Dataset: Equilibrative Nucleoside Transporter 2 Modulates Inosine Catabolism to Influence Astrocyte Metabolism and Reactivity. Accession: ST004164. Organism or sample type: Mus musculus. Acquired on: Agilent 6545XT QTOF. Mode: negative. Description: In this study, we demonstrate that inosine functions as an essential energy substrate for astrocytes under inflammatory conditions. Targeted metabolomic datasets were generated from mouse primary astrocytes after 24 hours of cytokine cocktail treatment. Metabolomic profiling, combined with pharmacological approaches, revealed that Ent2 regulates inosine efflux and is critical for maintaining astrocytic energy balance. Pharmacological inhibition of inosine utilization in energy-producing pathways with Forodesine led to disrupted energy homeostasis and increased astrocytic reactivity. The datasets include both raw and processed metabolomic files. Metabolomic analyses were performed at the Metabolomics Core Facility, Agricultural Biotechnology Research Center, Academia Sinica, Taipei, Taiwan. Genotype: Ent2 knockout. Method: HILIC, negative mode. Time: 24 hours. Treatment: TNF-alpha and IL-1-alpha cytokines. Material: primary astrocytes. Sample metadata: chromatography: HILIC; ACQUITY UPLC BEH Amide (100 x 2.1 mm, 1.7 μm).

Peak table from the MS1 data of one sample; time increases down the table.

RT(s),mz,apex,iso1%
695,390.2,2.9e2,-
696,456.9,3.2e2,-
697,617.6,3.0e2,-
698,471.1,2.6e2,-
699,471.6,3.3e2,-
699,338.1,2.5e2,-
700,454.1,3.1e2,-
700,272.5,2.3e2,-
700,495.1,2.3e2,-
701,391.1,3.8e2,-
701,512.6,2.6e2,-
701,361.1,2.7e2,-
703,445.1,3.6e2,-
703,463.4,3.8e2,-
705,411.1,3.5e2,-
705,550.8,3.0e2,-
706,471.3,3.7e2,-
706,416.6,3.1e2,-
706,352.4,2.6e2,-
706,544.1,3.6e2,-
706,478.4,3.3e2,-
708,451.7,3.5e2,-
709,163.1,3.1e2,-
714,373.1,3.2e2,-
715,194.9,2.2e2,-
716,471.3,3.8e2,-
716,484.4,3.7e2,-
716,478.4,3.0e2,-
716,391.1,2.8e2,-
717,155.9,3.3e2,-
719,550.8,2.9e2,-
719,550.4,3.3e2,-
721,478.4,3.5e2,-
721,451.9,3.2e2,-
722,463.4,3.0e2,-
723,344.0,3.0e2,-
725,617.4,2.7e2,-
728,544.8,3.7e2,-
729,78.9,3.0e2,-
731,478.4,3.5e2,-
